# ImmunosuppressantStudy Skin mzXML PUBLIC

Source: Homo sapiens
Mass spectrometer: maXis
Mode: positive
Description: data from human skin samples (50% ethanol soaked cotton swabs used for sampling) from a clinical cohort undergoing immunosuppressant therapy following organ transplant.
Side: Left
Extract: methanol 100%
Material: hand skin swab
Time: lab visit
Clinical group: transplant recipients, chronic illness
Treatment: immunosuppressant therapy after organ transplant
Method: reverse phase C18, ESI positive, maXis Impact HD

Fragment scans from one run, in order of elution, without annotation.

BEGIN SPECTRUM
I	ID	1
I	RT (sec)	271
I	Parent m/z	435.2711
435.2715 ... 1.00
433.2512 ... 0.19
227.1264 ... 0.08
245.1364 ... 0.05
249.1457 ... 0.05
333.2118 ... 0.04
229.1417 ... 0.04
171.0990 ... 0.04
335.1864 ... 0.04
375.2108 ... 0.04
165.1281 ... 0.04
420.2447 ... 0.04
125.0956 ... 0.03
85.0802 ... 0.03
END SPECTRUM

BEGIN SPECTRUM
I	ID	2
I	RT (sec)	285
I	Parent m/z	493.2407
493.2417 ... 1.00
125.0584 ... 0.12
314.6773 ... 0.12
95.0832 ... 0.11
153.0884 ... 0.11
249.1823 ... 0.10
135.0770 ... 0.10
267.1112 ... 0.10
134.1089 ... 0.10
330.2825 ... 0.10
491.2973 ... 0.10
233.1232 ... 0.10
170.1055 ... 0.09
191.1061 ... 0.09
END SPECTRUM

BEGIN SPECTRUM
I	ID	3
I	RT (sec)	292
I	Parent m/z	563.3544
563.3533 ... 1.00
561.3406 ... 0.56
227.1289 ... 0.20
337.1996 ... 0.16
363.2176 ... 0.15
560.3295 ... 0.15
125.0969 ... 0.13
421.2607 ... 0.13
385.2251 ... 0.12
505.3150 ... 0.12
123.0409 ... 0.11
213.1110 ... 0.11
189.1102 ... 0.11
163.1141 ... 0.10
END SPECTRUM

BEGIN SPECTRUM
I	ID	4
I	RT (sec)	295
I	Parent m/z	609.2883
609.2875 ... 1.00
209.0793 ... 0.25
435.1975 ... 0.24
227.1288 ... 0.23
423.2003 ... 0.20
189.1114 ... 0.19
421.1825 ... 0.16
125.0949 ... 0.15
539.2894 ... 0.13
607.3246 ... 0.13
422.1892 ... 0.11
606.3871 ... 0.11
293.2119 ... 0.10
165.0869 ... 0.09
END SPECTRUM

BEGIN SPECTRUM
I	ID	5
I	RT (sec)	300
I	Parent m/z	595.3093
595.3104 ... 1.00
209.0804 ... 0.23
435.1971 ... 0.21
407.2027 ... 0.16
409.2217 ... 0.15
593.3347 ... 0.11
410.2262 ... 0.10
409.1835 ... 0.10
183.0963 ... 0.09
408.2072 ... 0.09
137.0609 ... 0.08
351.1827 ... 0.08
125.0971 ... 0.07
249.1092 ... 0.07
END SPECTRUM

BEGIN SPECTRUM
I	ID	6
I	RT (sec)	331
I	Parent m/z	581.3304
581.3276 ... 1.00
579.3469 ... 0.27
393.2264 ... 0.18
409.2186 ... 0.15
427.2272 ... 0.14
227.1273 ... 0.12
163.1167 ... 0.12
119.0861 ... 0.11
125.0553 ... 0.10
144.0893 ... 0.10
109.1000 ... 0.09
258.2074 ... 0.09
353.2119 ... 0.09
123.0784 ... 0.09
END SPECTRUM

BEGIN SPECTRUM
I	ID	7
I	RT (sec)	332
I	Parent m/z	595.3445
595.3457 ... 1.00
409.2217 ... 0.25
407.2356 ... 0.24
593.3278 ... 0.15
189.1132 ... 0.14
209.1151 ... 0.13
163.1109 ... 0.12
593.3755 ... 0.10
211.0922 ... 0.10
339.2532 ... 0.10
435.2349 ... 0.10
143.1014 ... 0.09
149.0947 ... 0.09
436.2500 ... 0.09
END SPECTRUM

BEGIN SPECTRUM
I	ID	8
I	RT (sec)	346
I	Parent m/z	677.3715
677.3707 ... 1.00
184.0747 ... 0.34
675.4081 ... 0.28
227.1292 ... 0.25
135.0788 ... 0.19
277.2139 ... 0.18
145.0989 ... 0.17
515.3228 ... 0.17
121.0997 ... 0.16
435.2285 ... 0.16
225.1445 ... 0.16
123.0425 ... 0.15
439.2743 ... 0.15
143.1039 ... 0.14
END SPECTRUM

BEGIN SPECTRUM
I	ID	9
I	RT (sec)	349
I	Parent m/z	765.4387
765.4387 ... 1.00
577.3340 ... 0.16
763.4174 ... 0.16
437.2145 ... 0.16
438.2131 ... 0.11
399.2365 ... 0.10
167.0744 ... 0.09
227.1299 ... 0.08
229.1102 ... 0.07
335.1705 ... 0.07
335.2231 ... 0.07
351.2169 ... 0.07
748.4597 ... 0.07
559.3806 ... 0.07
END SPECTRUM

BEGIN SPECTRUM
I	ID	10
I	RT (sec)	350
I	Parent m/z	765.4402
765.4351 ... 1.00
437.2143 ... 0.24
763.4235 ... 0.19
577.3279 ... 0.15
351.2126 ... 0.15
283.0158 ... 0.08
293.2144 ... 0.08
333.1999 ... 0.08
175.1120 ... 0.07
227.1273 ... 0.06
275.1994 ... 0.06
763.5274 ... 0.06
347.2200 ... 0.06
435.2050 ... 0.06
END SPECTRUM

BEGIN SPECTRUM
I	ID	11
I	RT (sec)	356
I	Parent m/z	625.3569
622.0307 ... 1.00
623.0328 ... 0.32
227.1282 ... 0.19
437.2148 ... 0.17
540.0010 ... 0.17
623.3616 ... 0.14
263.1777 ... 0.10
413.9758 ... 0.10
243.1770 ... 0.10
581.3332 ... 0.10
159.1180 ... 0.10
466.2355 ... 0.09
393.9725 ... 0.09
292.9382 ... 0.09
END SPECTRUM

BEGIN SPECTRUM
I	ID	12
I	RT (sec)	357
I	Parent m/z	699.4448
699.4437 ... 1.00
697.4241 ... 0.16
227.1243 ... 0.12
108.0877 ... 0.05
191.0753 ... 0.05
213.1122 ... 0.05
143.1111 ... 0.05
123.0469 ... 0.04
269.1892 ... 0.04
155.1068 ... 0.04
257.1566 ... 0.04
171.1031 ... 0.04
245.1395 ... 0.04
283.0869 ... 0.04
END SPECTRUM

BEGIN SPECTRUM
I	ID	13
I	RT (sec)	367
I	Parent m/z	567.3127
567.3153 ... 1.00
565.3716 ... 0.23
393.2234 ... 0.18
565.3369 ... 0.17
379.2061 ... 0.15
163.0812 ... 0.14
197.0767 ... 0.14
171.1010 ... 0.12
133.1023 ... 0.12
121.0995 ... 0.11
189.1115 ... 0.10
423.1929 ... 0.09
151.0703 ... 0.09
265.1364 ... 0.09
END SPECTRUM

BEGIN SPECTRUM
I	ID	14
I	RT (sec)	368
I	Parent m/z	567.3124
567.3137 ... 1.00
211.0927 ... 0.21
379.2083 ... 0.21
423.1975 ... 0.20
393.2237 ... 0.15
227.1249 ... 0.14
565.3497 ... 0.11
564.3359 ... 0.10
97.0636 ... 0.10
295.2362 ... 0.10
424.2018 ... 0.10
159.1128 ... 0.09
380.2120 ... 0.09
125.0584 ... 0.09
END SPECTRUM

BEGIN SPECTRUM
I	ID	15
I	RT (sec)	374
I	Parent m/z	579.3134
579.3130 ... 1.00
391.2108 ... 0.13
301.1427 ... 0.09
577.3369 ... 0.09
369.2284 ... 0.06
209.0750 ... 0.05
211.0937 ... 0.05
353.1922 ... 0.05
189.1099 ... 0.05
227.1252 ... 0.04
576.3597 ... 0.04
127.1113 ... 0.04
125.0999 ... 0.04
302.1425 ... 0.04
END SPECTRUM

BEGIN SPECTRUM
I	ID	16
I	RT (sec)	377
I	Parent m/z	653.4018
653.4014 ... 1.00
609.3608 ... 0.34
184.0755 ... 0.18
651.3652 ... 0.14
651.4138 ... 0.14
291.1729 ... 0.13
125.0942 ... 0.12
189.1090 ... 0.12
227.1289 ... 0.12
151.1149 ... 0.11
399.2418 ... 0.10
257.1484 ... 0.09
109.1035 ... 0.09
207.1341 ... 0.09
END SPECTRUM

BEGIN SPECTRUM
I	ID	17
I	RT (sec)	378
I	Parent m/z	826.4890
245.1385 ... 1.00
313.2736 ... 0.99
227.1275 ... 0.77
483.3678 ... 0.47
314.2787 ... 0.31
189.1131 ... 0.18
246.1404 ... 0.18
228.1308 ... 0.15
125.0973 ... 0.14
824.4883 ... 0.10
184.0754 ... 0.09
484.3690 ... 0.09
823.4561 ... 0.07
315.2799 ... 0.07
END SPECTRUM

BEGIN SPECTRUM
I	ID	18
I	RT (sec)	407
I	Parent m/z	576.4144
576.4146 ... 1.00
227.1285 ... 0.07
573.3631 ... 0.06
125.0961 ... 0.04
184.0740 ... 0.04
383.2955 ... 0.03
307.1487 ... 0.03
263.2394 ... 0.03
173.1028 ... 0.03
177.1162 ... 0.03
210.1193 ... 0.03
253.1169 ... 0.03
335.2077 ... 0.03
296.0990 ... 0.03
END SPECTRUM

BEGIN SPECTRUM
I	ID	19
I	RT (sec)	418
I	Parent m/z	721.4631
283.2625 ... 1.00
284.2661 ... 0.25
89.0613 ... 0.15
133.0875 ... 0.10
177.1130 ... 0.07
377.2158 ... 0.06
184.0759 ... 0.05
719.4421 ... 0.04
283.1765 ... 0.04
285.2683 ... 0.04
333.1889 ... 0.03
95.0853 ... 0.03
149.1317 ... 0.03
718.4297 ... 0.03
END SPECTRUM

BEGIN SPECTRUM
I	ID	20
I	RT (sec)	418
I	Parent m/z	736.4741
283.2621 ... 1.00
284.2640 ... 0.31
736.4771 ... 0.23
133.0889 ... 0.16
733.4380 ... 0.14
311.2941 ... 0.13
733.4736 ... 0.12
177.1114 ... 0.11
95.0883 ... 0.11
547.3615 ... 0.10
734.4571 ... 0.09
175.1185 ... 0.08
167.1039 ... 0.08
455.3033 ... 0.08
END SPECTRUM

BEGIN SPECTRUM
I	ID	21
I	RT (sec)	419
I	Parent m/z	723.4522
283.2628 ... 1.00
133.0864 ... 0.20
721.4503 ... 0.19
284.2664 ... 0.17
723.4525 ... 0.12
285.2681 ... 0.07
89.0612 ... 0.06
177.1130 ... 0.06
311.2914 ... 0.06
283.1801 ... 0.06
184.0744 ... 0.05
720.4490 ... 0.05
377.2148 ... 0.05
134.0878 ... 0.04
END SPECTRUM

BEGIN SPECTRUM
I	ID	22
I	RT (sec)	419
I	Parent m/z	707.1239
283.2625 ... 1.00
284.2658 ... 0.23
705.4259 ... 0.11
177.1124 ... 0.10
133.0854 ... 0.07
89.0607 ... 0.06
421.2424 ... 0.05
377.2140 ... 0.05
333.1882 ... 0.04
705.4808 ... 0.04
285.2686 ... 0.04
265.1635 ... 0.04
283.1730 ... 0.03
184.0699 ... 0.03
END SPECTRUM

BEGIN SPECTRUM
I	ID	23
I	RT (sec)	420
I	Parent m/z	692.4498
283.2630 ... 1.00
284.2664 ... 0.19
133.0854 ... 0.13
177.1120 ... 0.07
377.2141 ... 0.07
89.0595 ... 0.05
689.4314 ... 0.05
184.0724 ... 0.05
125.0961 ... 0.04
221.1379 ... 0.04
421.2392 ... 0.03
227.1249 ... 0.03
657.3713 ... 0.03
333.1872 ... 0.03
END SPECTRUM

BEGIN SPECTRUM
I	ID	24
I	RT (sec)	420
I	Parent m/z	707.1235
283.2632 ... 1.00
311.2944 ... 0.30
133.0860 ... 0.29
705.4496 ... 0.28
284.2668 ... 0.22
89.0611 ... 0.14
521.3369 ... 0.09
109.1007 ... 0.08
239.1349 ... 0.08
177.1123 ... 0.08
285.2684 ... 0.08
227.1285 ... 0.07
95.0895 ... 0.07
377.2127 ... 0.07
END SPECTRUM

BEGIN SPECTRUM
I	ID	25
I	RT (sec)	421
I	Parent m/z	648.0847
283.2613 ... 1.00
284.2645 ... 0.22
177.1105 ... 0.12
377.2104 ... 0.08
133.0856 ... 0.08
285.2675 ... 0.05
89.0610 ... 0.05
283.1753 ... 0.04
221.1374 ... 0.03
333.1874 ... 0.03
327.2884 ... 0.03
188.1030 ... 0.02
199.0941 ... 0.02
499.3235 ... 0.02
END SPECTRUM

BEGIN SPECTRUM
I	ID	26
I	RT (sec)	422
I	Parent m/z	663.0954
283.2616 ... 1.00
284.2652 ... 0.33
133.0857 ... 0.13
177.1094 ... 0.07
89.0594 ... 0.07
184.0723 ... 0.07
421.2369 ... 0.05
171.0994 ... 0.05
377.2131 ... 0.04
93.0674 ... 0.04
227.1277 ... 0.04
188.1026 ... 0.04
455.3000 ... 0.04
189.1115 ... 0.04
END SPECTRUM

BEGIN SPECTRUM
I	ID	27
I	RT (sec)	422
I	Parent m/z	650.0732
283.2611 ... 1.00
284.2645 ... 0.26
133.0858 ... 0.12
177.1124 ... 0.11
377.2124 ... 0.06
184.0715 ... 0.05
647.4350 ... 0.05
283.1763 ... 0.04
569.3110 ... 0.04
89.0599 ... 0.04
421.2400 ... 0.04
109.1023 ... 0.04
285.2720 ... 0.04
175.1114 ... 0.03
END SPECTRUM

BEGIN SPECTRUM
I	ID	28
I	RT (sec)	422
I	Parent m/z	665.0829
283.2604 ... 1.00
184.0725 ... 0.24
284.2633 ... 0.19
663.4198 ... 0.15
177.1134 ... 0.11
133.0882 ... 0.10
333.1861 ... 0.08
377.2108 ... 0.08
311.2896 ... 0.08
662.3917 ... 0.08
81.0706 ... 0.07
125.0956 ... 0.07
525.2993 ... 0.07
227.1335 ... 0.06
END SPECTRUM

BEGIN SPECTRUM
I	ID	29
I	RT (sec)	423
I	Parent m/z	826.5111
311.2915 ... 1.00
133.0859 ... 0.41
823.5551 ... 0.30
283.2596 ... 0.26
177.1136 ... 0.20
824.5624 ... 0.19
312.2979 ... 0.18
184.0715 ... 0.16
89.0766 ... 0.15
87.0453 ... 0.15
417.2100 ... 0.14
824.4944 ... 0.14
822.5488 ... 0.13
467.3116 ... 0.12
END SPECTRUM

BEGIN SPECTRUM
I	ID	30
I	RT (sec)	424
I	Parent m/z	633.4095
283.2607 ... 1.00
284.2633 ... 0.24
631.4161 ... 0.19
333.1625 ... 0.11
133.0860 ... 0.10
608.0336 ... 0.09
153.0932 ... 0.08
163.1130 ... 0.08
334.1757 ... 0.07
378.2180 ... 0.07
441.2781 ... 0.07
311.2887 ... 0.07
115.0766 ... 0.07
199.0946 ... 0.07
END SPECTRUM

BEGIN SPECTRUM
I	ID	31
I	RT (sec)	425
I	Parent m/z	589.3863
283.2609 ... 1.00
284.2649 ... 0.17
133.0852 ... 0.17
177.1131 ... 0.08
89.0602 ... 0.07
377.2118 ... 0.06
123.1184 ... 0.04
285.2692 ... 0.04
333.1864 ... 0.04
134.0897 ... 0.03
485.3052 ... 0.03
289.2562 ... 0.03
331.1702 ... 0.03
89.0432 ... 0.03
END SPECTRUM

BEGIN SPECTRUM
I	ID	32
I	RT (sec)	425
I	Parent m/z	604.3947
283.2614 ... 1.00
133.0877 ... 0.18
284.2646 ... 0.17
421.2408 ... 0.15
89.0593 ... 0.11
602.3771 ... 0.11
177.1131 ... 0.10
377.2184 ... 0.09
283.1745 ... 0.08
249.1138 ... 0.07
203.0560 ... 0.07
307.1863 ... 0.07
134.0880 ... 0.07
239.2342 ... 0.07
END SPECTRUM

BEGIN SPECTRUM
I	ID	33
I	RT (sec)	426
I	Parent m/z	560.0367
283.2627 ... 1.00
284.2653 ... 0.26
133.0853 ... 0.25
377.2141 ... 0.15
89.0591 ... 0.11
311.2923 ... 0.10
283.1711 ... 0.07
95.0871 ... 0.07
421.2390 ... 0.07
177.1127 ... 0.06
285.2699 ... 0.06
261.1485 ... 0.05
121.1017 ... 0.05
525.2808 ... 0.05
END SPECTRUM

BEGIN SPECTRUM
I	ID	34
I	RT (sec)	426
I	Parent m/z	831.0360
283.2627 ... 1.00
284.2671 ... 0.19
133.0854 ... 0.11
89.0605 ... 0.06
829.4933 ... 0.05
121.1011 ... 0.05
177.1125 ... 0.04
137.0934 ... 0.03
221.1367 ... 0.03
184.0720 ... 0.03
375.2007 ... 0.03
828.5502 ... 0.03
333.1857 ... 0.03
283.1718 ... 0.03
END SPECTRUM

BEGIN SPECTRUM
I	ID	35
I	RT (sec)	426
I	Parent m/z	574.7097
283.2637 ... 1.00
284.2672 ... 0.51
411.3599 ... 0.27
377.2178 ... 0.21
333.1864 ... 0.18
119.0874 ... 0.18
313.2746 ... 0.18
133.0846 ... 0.17
412.3622 ... 0.15
421.2399 ... 0.15
109.1027 ... 0.13
89.0584 ... 0.12
171.1043 ... 0.12
277.1372 ... 0.11
END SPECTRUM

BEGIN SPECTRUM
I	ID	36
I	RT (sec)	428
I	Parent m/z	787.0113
283.2628 ... 1.00
284.2658 ... 0.26
133.0856 ... 0.12
311.2979 ... 0.07
377.2164 ... 0.06
457.3321 ... 0.06
177.1135 ... 0.05
458.3252 ... 0.05
785.4704 ... 0.05
422.2477 ... 0.05
184.0734 ... 0.04
87.0459 ... 0.04
144.0756 ... 0.04
227.1311 ... 0.04
END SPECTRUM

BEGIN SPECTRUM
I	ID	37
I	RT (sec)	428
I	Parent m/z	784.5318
283.2621 ... 1.00
284.2643 ... 0.28
133.0859 ... 0.11
184.0735 ... 0.09
455.3379 ... 0.06
311.2909 ... 0.05
781.3972 ... 0.05
455.2675 ... 0.05
781.4335 ... 0.05
193.1194 ... 0.05
782.4877 ... 0.05
313.2940 ... 0.05
175.0893 ... 0.05
185.0770 ... 0.05
END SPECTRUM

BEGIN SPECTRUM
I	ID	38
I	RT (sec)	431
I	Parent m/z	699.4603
283.2628 ... 1.00
284.2676 ... 0.18
311.2928 ... 0.12
133.0863 ... 0.10
333.1844 ... 0.09
177.1121 ... 0.08
213.1061 ... 0.05
227.1303 ... 0.05
697.4371 ... 0.05
144.0740 ... 0.04
221.1371 ... 0.04
317.1833 ... 0.03
377.2140 ... 0.03
277.2168 ... 0.03
END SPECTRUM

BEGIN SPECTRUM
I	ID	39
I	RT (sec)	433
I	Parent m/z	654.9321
283.2628 ... 1.00
284.2650 ... 0.20
311.2944 ... 0.08
133.0855 ... 0.06
177.1114 ... 0.04
377.2172 ... 0.04
285.2683 ... 0.03
327.2986 ... 0.03
95.0865 ... 0.03
499.3189 ... 0.02
283.1806 ... 0.02
89.0599 ... 0.02
END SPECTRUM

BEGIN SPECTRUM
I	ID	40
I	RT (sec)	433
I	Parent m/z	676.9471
283.2631 ... 1.00
311.2977 ... 0.17
284.2668 ... 0.15
312.2957 ... 0.10
377.2412 ... 0.09
377.2117 ... 0.09
376.2972 ... 0.08
674.4567 ... 0.08
674.4206 ... 0.08
221.1403 ... 0.07
177.1106 ... 0.07
586.7089 ... 0.07
645.0745 ... 0.07
184.0725 ... 0.07
END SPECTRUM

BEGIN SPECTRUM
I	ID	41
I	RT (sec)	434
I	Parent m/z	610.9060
283.2624 ... 1.00
284.2655 ... 0.21
133.0864 ... 0.06
177.1125 ... 0.04
377.2151 ... 0.04
421.2392 ... 0.03
89.0609 ... 0.03
285.2701 ... 0.03
333.1899 ... 0.02
END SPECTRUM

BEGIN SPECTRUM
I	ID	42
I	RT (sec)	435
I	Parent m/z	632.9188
283.2631 ... 1.00
311.2940 ... 0.25
284.2648 ... 0.18
631.4105 ... 0.13
333.1709 ... 0.10
239.2408 ... 0.08
421.2368 ... 0.07
285.2687 ... 0.06
377.2185 ... 0.06
133.0890 ... 0.06
184.0728 ... 0.06
107.0836 ... 0.05
97.1008 ... 0.05
229.1599 ... 0.05
END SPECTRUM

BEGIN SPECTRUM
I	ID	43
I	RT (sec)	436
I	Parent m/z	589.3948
283.2626 ... 1.00
284.2654 ... 0.39
95.0861 ... 0.07
333.1885 ... 0.07
133.0871 ... 0.06
311.2945 ... 0.05
177.1134 ... 0.04
285.2690 ... 0.04
89.0595 ... 0.04
318.1734 ... 0.03
419.2257 ... 0.03
239.2395 ... 0.03
421.2354 ... 0.03
221.2259 ... 0.03
END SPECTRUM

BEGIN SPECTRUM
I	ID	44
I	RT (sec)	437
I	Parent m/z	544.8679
283.2626 ... 1.00
284.2666 ... 0.20
133.0866 ... 0.05
377.2125 ... 0.03
285.2685 ... 0.03
89.0608 ... 0.02
177.1125 ... 0.02
END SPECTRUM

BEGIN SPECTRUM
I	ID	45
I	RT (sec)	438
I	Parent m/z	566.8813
283.2628 ... 1.00
284.2657 ... 0.27
565.3582 ... 0.07
133.0877 ... 0.06
285.2662 ... 0.05
109.1014 ... 0.05
177.1104 ... 0.04
95.0855 ... 0.04
89.0617 ... 0.03
457.2810 ... 0.03
564.3889 ... 0.03
421.2381 ... 0.03
311.2931 ... 0.03
479.2420 ... 0.03
END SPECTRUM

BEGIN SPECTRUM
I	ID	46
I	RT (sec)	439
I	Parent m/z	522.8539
283.2626 ... 1.00
284.2670 ... 0.18
521.3441 ... 0.05
133.0822 ... 0.04
421.2347 ... 0.04
95.0872 ... 0.04
89.0618 ... 0.03
285.2708 ... 0.03
455.3058 ... 0.03
283.1951 ... 0.02
177.1129 ... 0.02
333.1817 ... 0.02
377.2110 ... 0.02
437.2366 ... 0.02
END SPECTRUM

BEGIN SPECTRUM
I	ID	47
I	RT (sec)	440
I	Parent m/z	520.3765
283.2621 ... 1.00
284.2665 ... 0.24
177.1082 ... 0.05
89.0518 ... 0.04
121.0989 ... 0.04
377.2191 ... 0.04
133.0851 ... 0.03
95.0879 ... 0.03
285.2175 ... 0.03
240.1287 ... 0.03
184.0752 ... 0.03
139.0768 ... 0.03
421.2358 ... 0.03
485.3284 ... 0.03
END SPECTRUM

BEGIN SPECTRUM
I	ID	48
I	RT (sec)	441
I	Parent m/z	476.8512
283.2619 ... 1.00
284.2679 ... 0.25
307.1110 ... 0.15
95.0880 ... 0.13
441.3245 ... 0.07
203.0930 ... 0.06
252.0487 ... 0.06
161.1237 ... 0.06
240.2400 ... 0.06
133.0852 ... 0.06
284.2368 ... 0.06
313.2677 ... 0.05
135.0793 ... 0.05
263.2008 ... 0.05
END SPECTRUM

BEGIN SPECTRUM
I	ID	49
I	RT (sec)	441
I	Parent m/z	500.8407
283.2625 ... 1.00
284.2700 ... 0.13
95.0886 ... 0.08
133.0861 ... 0.07
319.2234 ... 0.07
177.1110 ... 0.06
285.2688 ... 0.05
80.0664 ... 0.05
87.0440 ... 0.05
283.1723 ... 0.05
357.2313 ... 0.05
95.0494 ... 0.04
179.0936 ... 0.04
189.1154 ... 0.04
END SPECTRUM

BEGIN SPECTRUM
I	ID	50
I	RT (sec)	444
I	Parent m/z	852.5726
283.2627 ... 1.00
284.2691 ... 0.96
295.1941 ... 0.69
465.3441 ... 0.66
119.0852 ... 0.65
849.5394 ... 0.64
183.0945 ... 0.62
311.2905 ... 0.61
834.4702 ... 0.61
275.1681 ... 0.58
131.0706 ... 0.50
189.1118 ... 0.47
123.0842 ... 0.46
850.5433 ... 0.46
END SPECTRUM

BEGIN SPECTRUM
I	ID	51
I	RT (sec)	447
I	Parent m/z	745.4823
311.2942 ... 1.00
312.2981 ... 0.26
133.0850 ... 0.20
177.1125 ... 0.18
95.0859 ... 0.06
377.2157 ... 0.05
283.2678 ... 0.05
89.0593 ... 0.04
557.3578 ... 0.04
221.1394 ... 0.04
683.3891 ... 0.04
134.0887 ... 0.03
483.3690 ... 0.03
227.1298 ... 0.03
END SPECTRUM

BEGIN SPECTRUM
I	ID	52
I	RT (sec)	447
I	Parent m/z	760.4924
311.2936 ... 1.00
283.2636 ... 0.34
133.0848 ... 0.23
312.2961 ... 0.21
184.0727 ... 0.17
377.2159 ... 0.16
177.1094 ... 0.10
421.2330 ... 0.08
243.1245 ... 0.07
760.4946 ... 0.07
333.1923 ... 0.07
147.1151 ... 0.07
469.2630 ... 0.07
123.1197 ... 0.07
END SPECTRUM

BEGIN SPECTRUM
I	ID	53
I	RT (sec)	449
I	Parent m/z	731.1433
311.2950 ... 1.00
312.2991 ... 0.20
133.0864 ... 0.14
729.5089 ... 0.13
89.0623 ... 0.11
283.2637 ... 0.10
177.1125 ... 0.10
377.2137 ... 0.09
260.2375 ... 0.08
227.1315 ... 0.08
729.4582 ... 0.07
421.2426 ... 0.07
223.1439 ... 0.05
283.1744 ... 0.05
END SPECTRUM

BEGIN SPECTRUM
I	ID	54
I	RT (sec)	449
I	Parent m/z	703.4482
311.2943 ... 1.00
312.2978 ... 0.31
177.1113 ... 0.12
133.0861 ... 0.11
89.0606 ... 0.07
283.1750 ... 0.06
313.3020 ... 0.05
701.4559 ... 0.05
166.0897 ... 0.04
377.2176 ... 0.04
221.1376 ... 0.04
283.2620 ... 0.04
421.2431 ... 0.04
188.1039 ... 0.03
END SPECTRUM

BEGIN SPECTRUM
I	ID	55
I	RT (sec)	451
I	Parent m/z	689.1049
311.2938 ... 1.00
312.2969 ... 0.22
133.0856 ... 0.12
89.0616 ... 0.10
283.2614 ... 0.10
177.1101 ... 0.09
221.1382 ... 0.07
687.4904 ... 0.06
421.2407 ... 0.06
377.2154 ... 0.06
210.1168 ... 0.05
686.4875 ... 0.05
685.4900 ... 0.05
313.3020 ... 0.04
END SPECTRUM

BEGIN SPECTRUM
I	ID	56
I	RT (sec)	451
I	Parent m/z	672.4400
311.2941 ... 1.00
312.2961 ... 0.22
133.0852 ... 0.11
177.1122 ... 0.09
89.0602 ... 0.06
377.2137 ... 0.05
333.1883 ... 0.04
313.2996 ... 0.04
421.2379 ... 0.04
166.0892 ... 0.03
283.2621 ... 0.03
221.1383 ... 0.03
465.2667 ... 0.03
525.2938 ... 0.03
END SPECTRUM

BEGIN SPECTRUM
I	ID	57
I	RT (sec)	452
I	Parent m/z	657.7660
311.2935 ... 1.00
312.2971 ... 0.22
133.0863 ... 0.14
177.1121 ... 0.09
377.2138 ... 0.06
89.0608 ... 0.05
221.1390 ... 0.05
199.0963 ... 0.04
421.2392 ... 0.04
499.3177 ... 0.03
95.0853 ... 0.03
333.1861 ... 0.03
485.3109 ... 0.02
283.2602 ... 0.02
END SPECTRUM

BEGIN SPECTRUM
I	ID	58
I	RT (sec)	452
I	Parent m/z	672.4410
311.2934 ... 1.00
312.2968 ... 0.19
133.0850 ... 0.11
89.0616 ... 0.10
283.2646 ... 0.09
377.2139 ... 0.08
177.1104 ... 0.08
87.0447 ... 0.05
670.7485 ... 0.05
333.1896 ... 0.04
419.2258 ... 0.04
613.3385 ... 0.04
267.2630 ... 0.04
393.2103 ... 0.04
END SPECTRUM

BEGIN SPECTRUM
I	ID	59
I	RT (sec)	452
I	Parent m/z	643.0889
311.2936 ... 1.00
312.2974 ... 0.21
641.4518 ... 0.13
133.0867 ... 0.08
177.1121 ... 0.07
377.2152 ... 0.07
89.0617 ... 0.04
283.1731 ... 0.03
146.0949 ... 0.03
221.1369 ... 0.02
613.3418 ... 0.02
333.1858 ... 0.02
END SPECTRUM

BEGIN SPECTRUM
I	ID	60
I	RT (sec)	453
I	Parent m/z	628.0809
311.2942 ... 1.00
312.2971 ... 0.23
133.0858 ... 0.15
177.1123 ... 0.09
377.2122 ... 0.06
313.2983 ... 0.05
89.0596 ... 0.04
283.1734 ... 0.04
421.2383 ... 0.03
135.1149 ... 0.03
507.2784 ... 0.03
625.4451 ... 0.03
333.1796 ... 0.03
221.1369 ... 0.02
END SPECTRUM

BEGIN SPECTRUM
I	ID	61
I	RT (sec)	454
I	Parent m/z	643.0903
311.2946 ... 1.00
641.4550 ... 0.41
312.2965 ... 0.28
177.1141 ... 0.11
133.0854 ... 0.11
377.2105 ... 0.08
89.0598 ... 0.07
243.1723 ... 0.07
95.0837 ... 0.06
166.0898 ... 0.06
313.2972 ... 0.06
283.1724 ... 0.05
222.1423 ... 0.05
421.2356 ... 0.05
END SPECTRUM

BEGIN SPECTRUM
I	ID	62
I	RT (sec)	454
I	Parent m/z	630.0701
311.2933 ... 1.00
312.2976 ... 0.28
133.0861 ... 0.13
177.1113 ... 0.11
377.2132 ... 0.09
109.1018 ... 0.06
89.0622 ... 0.06
221.1381 ... 0.05
421.2422 ... 0.05
239.1525 ... 0.05
313.3038 ... 0.04
465.2624 ... 0.04
117.0956 ... 0.04
309.2767 ... 0.04
END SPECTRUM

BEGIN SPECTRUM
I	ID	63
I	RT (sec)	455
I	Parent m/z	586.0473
311.2938 ... 1.00
312.2971 ... 0.23
584.3792 ... 0.22
177.1128 ... 0.11
377.2105 ... 0.10
133.0874 ... 0.08
89.0610 ... 0.07
313.3045 ... 0.06
531.3059 ... 0.06
422.2426 ... 0.05
239.1486 ... 0.04
167.1052 ... 0.04
333.1881 ... 0.04
375.1854 ... 0.04
END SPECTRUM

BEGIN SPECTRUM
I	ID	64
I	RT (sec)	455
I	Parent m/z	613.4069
311.2939 ... 1.00
312.2973 ... 0.23
427.3552 ... 0.16
317.1726 ... 0.11
177.1102 ... 0.10
133.0857 ... 0.08
221.1365 ... 0.07
613.4146 ... 0.07
89.0604 ... 0.06
409.3484 ... 0.06
428.3602 ... 0.06
377.2124 ... 0.05
315.1546 ... 0.04
283.2650 ... 0.04
END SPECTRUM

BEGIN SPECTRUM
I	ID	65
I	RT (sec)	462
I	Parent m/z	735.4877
311.2942 ... 1.00
312.2963 ... 0.28
283.2634 ... 0.19
177.1137 ... 0.14
133.0855 ... 0.12
89.0610 ... 0.08
377.2114 ... 0.06
313.3012 ... 0.05
90.0629 ... 0.05
733.4903 ... 0.03
221.1383 ... 0.03
463.2496 ... 0.03
284.2672 ... 0.03
733.4597 ... 0.03
END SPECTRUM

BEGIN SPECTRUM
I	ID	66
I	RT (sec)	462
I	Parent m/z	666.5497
184.0726 ... 1.00
311.2936 ... 0.36
185.0755 ... 0.21
145.1233 ... 0.13
189.1128 ... 0.13
377.2164 ... 0.13
664.4910 ... 0.11
283.2632 ... 0.11
151.1017 ... 0.11
237.1080 ... 0.11
663.4442 ... 0.10
664.4218 ... 0.09
437.2247 ... 0.09
133.0848 ... 0.09
END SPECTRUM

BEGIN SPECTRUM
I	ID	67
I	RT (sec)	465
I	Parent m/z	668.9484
311.2943 ... 1.00
312.2979 ... 0.25
184.0735 ... 0.13
133.0852 ... 0.07
177.1121 ... 0.05
109.1024 ... 0.04
377.2141 ... 0.03
221.1340 ... 0.03
89.0591 ... 0.03
313.2991 ... 0.02
131.0716 ... 0.02
421.2431 ... 0.02
283.1771 ... 0.02
END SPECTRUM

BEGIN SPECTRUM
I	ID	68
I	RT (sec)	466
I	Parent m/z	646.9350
311.2939 ... 1.00
312.2975 ... 0.21
133.0861 ... 0.08
177.1115 ... 0.05
95.0864 ... 0.03
89.0599 ... 0.03
377.2109 ... 0.02
265.1577 ... 0.02
134.0869 ... 0.02
END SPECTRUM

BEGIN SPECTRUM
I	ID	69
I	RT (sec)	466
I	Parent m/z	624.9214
311.2938 ... 1.00
312.2968 ... 0.23
622.0276 ... 0.08
133.0857 ... 0.04
623.0305 ... 0.04
177.1115 ... 0.03
377.2141 ... 0.03
89.0608 ... 0.02
421.2387 ... 0.02
313.3021 ... 0.02
END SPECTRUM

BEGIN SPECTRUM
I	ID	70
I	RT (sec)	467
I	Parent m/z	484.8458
481.2566 ... 1.00
349.1798 ... 0.78
109.1016 ... 0.72
107.0718 ... 0.53
99.0476 ... 0.47
438.2409 ... 0.46
218.1592 ... 0.45
129.0904 ... 0.43
144.0800 ... 0.43
95.0514 ... 0.42
125.0924 ... 0.42
157.9869 ... 0.41
177.1103 ... 0.41
217.1280 ... 0.41
END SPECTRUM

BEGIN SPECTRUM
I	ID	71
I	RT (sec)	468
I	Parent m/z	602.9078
311.2933 ... 1.00
312.2968 ... 0.22
133.0861 ... 0.07
177.1118 ... 0.04
313.2994 ... 0.04
377.2135 ... 0.03
89.0597 ... 0.02
283.1742 ... 0.02
333.1893 ... 0.02
END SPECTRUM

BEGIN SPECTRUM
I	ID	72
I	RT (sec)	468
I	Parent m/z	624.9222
311.2936 ... 1.00
312.2975 ... 0.32
622.0288 ... 0.29
133.0873 ... 0.12
623.0306 ... 0.06
313.2967 ... 0.05
269.1982 ... 0.05
477.9860 ... 0.05
177.1090 ... 0.04
89.0601 ... 0.04
540.0071 ... 0.03
95.0843 ... 0.03
377.2112 ... 0.03
437.2249 ... 0.03
END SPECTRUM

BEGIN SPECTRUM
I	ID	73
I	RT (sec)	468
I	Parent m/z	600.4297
311.2933 ... 1.00
312.2967 ... 0.19
133.0864 ... 0.06
177.1127 ... 0.05
313.3004 ... 0.04
95.0845 ... 0.04
377.2112 ... 0.03
333.1889 ... 0.03
89.0605 ... 0.03
END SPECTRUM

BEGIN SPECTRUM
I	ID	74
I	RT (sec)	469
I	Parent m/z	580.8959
311.2941 ... 1.00
312.2968 ... 0.25
313.2993 ... 0.05
177.1126 ... 0.04
133.0848 ... 0.04
421.2421 ... 0.02
569.3138 ... 0.02
333.1891 ... 0.02
377.2126 ... 0.02
END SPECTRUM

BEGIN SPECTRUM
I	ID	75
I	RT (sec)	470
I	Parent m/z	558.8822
311.2939 ... 1.00
312.2971 ... 0.25
133.0857 ... 0.04
89.0614 ... 0.02
313.2994 ... 0.02
421.2407 ... 0.02
END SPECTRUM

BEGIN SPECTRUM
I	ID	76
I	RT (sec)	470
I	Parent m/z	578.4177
311.2939 ... 1.00
312.2982 ... 0.31
575.4380 ... 0.09
133.0861 ... 0.06
89.0597 ... 0.05
177.1111 ... 0.05
576.3804 ... 0.05
421.2425 ... 0.05
313.3069 ... 0.04
95.0886 ... 0.04
333.1857 ... 0.04
576.4376 ... 0.03
377.2153 ... 0.03
430.2570 ... 0.03
END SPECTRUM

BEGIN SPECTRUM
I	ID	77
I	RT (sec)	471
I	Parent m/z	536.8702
311.2942 ... 1.00
312.2967 ... 0.27
377.2144 ... 0.04
313.3000 ... 0.04
177.1111 ... 0.03
89.0596 ... 0.03
133.0873 ... 0.03
95.0860 ... 0.03
END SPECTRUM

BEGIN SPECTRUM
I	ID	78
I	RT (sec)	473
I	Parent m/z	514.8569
311.2941 ... 1.00
312.2969 ... 0.23
227.1246 ... 0.07
95.0860 ... 0.07
377.2147 ... 0.06
327.2998 ... 0.04
125.0951 ... 0.04
133.0874 ... 0.04
313.2592 ... 0.04
145.1000 ... 0.04
333.1897 ... 0.04
497.3690 ... 0.03
165.1657 ... 0.03
177.1129 ... 0.03
END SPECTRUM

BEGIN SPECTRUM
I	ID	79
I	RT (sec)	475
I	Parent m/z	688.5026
688.5027 ... 1.00
283.2599 ... 0.42
284.2678 ... 0.13
133.0858 ... 0.11
177.1103 ... 0.11
89.0602 ... 0.10
227.1251 ... 0.08
377.2126 ... 0.07
505.3488 ... 0.07
501.3622 ... 0.07
685.0952 ... 0.07
685.4289 ... 0.07
307.1873 ... 0.07
239.1297 ... 0.06
END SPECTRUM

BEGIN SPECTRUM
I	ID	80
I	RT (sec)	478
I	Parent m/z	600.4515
600.4518 ... 1.00
283.2596 ... 0.29
598.3972 ... 0.24
133.0868 ... 0.21
177.1134 ... 0.20
89.0611 ... 0.19
333.1863 ... 0.19
102.0668 ... 0.16
597.0453 ... 0.14
377.2214 ... 0.13
347.1936 ... 0.13
598.9075 ... 0.12
284.2760 ... 0.12
147.0968 ... 0.11
END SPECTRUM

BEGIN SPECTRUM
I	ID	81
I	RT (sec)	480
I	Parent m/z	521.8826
173.1522 ... 1.00
429.2836 ... 0.79
445.3076 ... 0.74
371.2382 ... 0.51
387.2710 ... 0.46
115.1123 ... 0.45
505.3323 ... 0.45
370.2668 ... 0.40
155.0672 ... 0.40
331.2084 ... 0.39
231.1936 ... 0.37
99.0793 ... 0.36
369.2565 ... 0.36
519.3220 ... 0.35
END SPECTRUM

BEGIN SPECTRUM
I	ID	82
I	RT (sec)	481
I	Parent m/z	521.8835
371.2403 ... 1.00
447.2943 ... 0.86
311.2206 ... 0.84
519.3665 ... 0.84
429.2867 ... 0.83
173.1532 ... 0.79
117.0914 ... 0.73
487.3221 ... 0.62
174.1581 ... 0.61
445.3157 ... 0.61
231.1996 ... 0.59
505.3323 ... 0.54
486.3488 ... 0.53
389.2594 ... 0.50
END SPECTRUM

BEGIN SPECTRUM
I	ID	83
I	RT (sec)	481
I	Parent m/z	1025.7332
1025.7318 ... 1.00
283.2634 ... 0.12
173.1538 ... 0.04
284.2653 ... 0.02
309.2776 ... 0.02
1021.7825 ... 0.02
1022.7845 ... 0.01
177.1120 ... 0.01
1023.6722 ... 0.01
133.0863 ... 0.01
89.0611 ... 0.01
1022.6714 ... 0.01
174.1551 ... 0.01
231.1925 ... 0.01
END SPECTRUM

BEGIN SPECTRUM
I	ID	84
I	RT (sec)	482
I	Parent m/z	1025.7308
1025.7306 ... 1.00
283.2622 ... 0.15
284.2679 ... 0.03
173.1535 ... 0.03
133.0878 ... 0.02
1021.7776 ... 0.02
117.0925 ... 0.02
377.2126 ... 0.01
1022.7764 ... 0.01
561.3781 ... 0.01
177.1077 ... 0.01
1023.1719 ... 0.01
1023.6895 ... 0.01
115.1110 ... 0.01
END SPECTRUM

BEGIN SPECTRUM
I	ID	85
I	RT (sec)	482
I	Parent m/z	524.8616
524.8621 ... 1.00
485.3427 ... 0.07
223.0986 ... 0.06
429.2803 ... 0.06
387.2672 ... 0.06
284.2795 ... 0.05
522.8260 ... 0.05
173.1531 ... 0.05
163.0709 ... 0.05
115.1104 ... 0.05
191.1852 ... 0.04
522.3840 ... 0.04
177.1110 ... 0.04
522.5914 ... 0.04
END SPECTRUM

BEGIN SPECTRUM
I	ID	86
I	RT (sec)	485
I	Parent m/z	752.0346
283.2633 ... 1.00
284.2665 ... 0.25
133.0870 ... 0.05
333.1862 ... 0.04
377.2164 ... 0.04
177.1125 ... 0.04
311.2936 ... 0.03
255.2316 ... 0.03
89.0597 ... 0.02
285.2704 ... 0.02
END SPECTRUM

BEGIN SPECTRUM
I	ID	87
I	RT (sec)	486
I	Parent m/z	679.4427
283.2637 ... 1.00
679.4440 ... 0.65
284.2657 ... 0.27
677.4560 ... 0.16
133.0878 ... 0.11
377.2098 ... 0.11
505.3501 ... 0.09
607.3949 ... 0.08
177.1130 ... 0.08
227.1307 ... 0.07
676.4922 ... 0.07
333.1924 ... 0.06
491.3359 ... 0.06
375.1964 ... 0.06
END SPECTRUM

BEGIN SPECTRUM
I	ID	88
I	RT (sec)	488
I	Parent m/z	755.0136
283.2628 ... 1.00
284.2660 ... 0.23
755.0153 ... 0.20
752.0016 ... 0.08
752.5009 ... 0.05
311.2941 ... 0.04
377.2133 ... 0.04
751.5026 ... 0.04
133.0853 ... 0.03
89.0601 ... 0.03
239.2363 ... 0.03
177.1131 ... 0.03
485.2998 ... 0.03
255.2294 ... 0.02
END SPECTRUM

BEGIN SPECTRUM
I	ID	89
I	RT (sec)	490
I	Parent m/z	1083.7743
1083.7748 ... 1.00
173.1537 ... 0.05
283.2633 ... 0.03
1079.8256 ... 0.03
174.1566 ... 0.02
231.1964 ... 0.02
1080.8160 ... 0.02
175.1300 ... 0.01
115.1127 ... 0.01
133.0875 ... 0.01
87.0458 ... 0.01
1081.8164 ... 0.01
232.2005 ... 0.01
177.1118 ... 0.01
END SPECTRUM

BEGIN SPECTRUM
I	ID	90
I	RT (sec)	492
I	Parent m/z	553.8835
553.8832 ... 1.00
551.3917 ... 0.16
173.1521 ... 0.04
89.0609 ... 0.03
371.2397 ... 0.02
133.0841 ... 0.02
369.2576 ... 0.02
445.3110 ... 0.02
311.2191 ... 0.02
544.3990 ... 0.02
427.3056 ... 0.02
389.2505 ... 0.02
115.1111 ... 0.01
429.2802 ... 0.01
END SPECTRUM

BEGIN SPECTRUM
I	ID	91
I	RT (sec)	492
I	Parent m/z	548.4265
173.1545 ... 1.00
115.1120 ... 0.75
227.1295 ... 0.74
117.0909 ... 0.49
546.3744 ... 0.43
233.1756 ... 0.36
371.2395 ... 0.36
429.2834 ... 0.36
487.3272 ... 0.36
505.3358 ... 0.34
125.0958 ... 0.33
289.2375 ... 0.32
341.3092 ... 0.29
485.3483 ... 0.28
END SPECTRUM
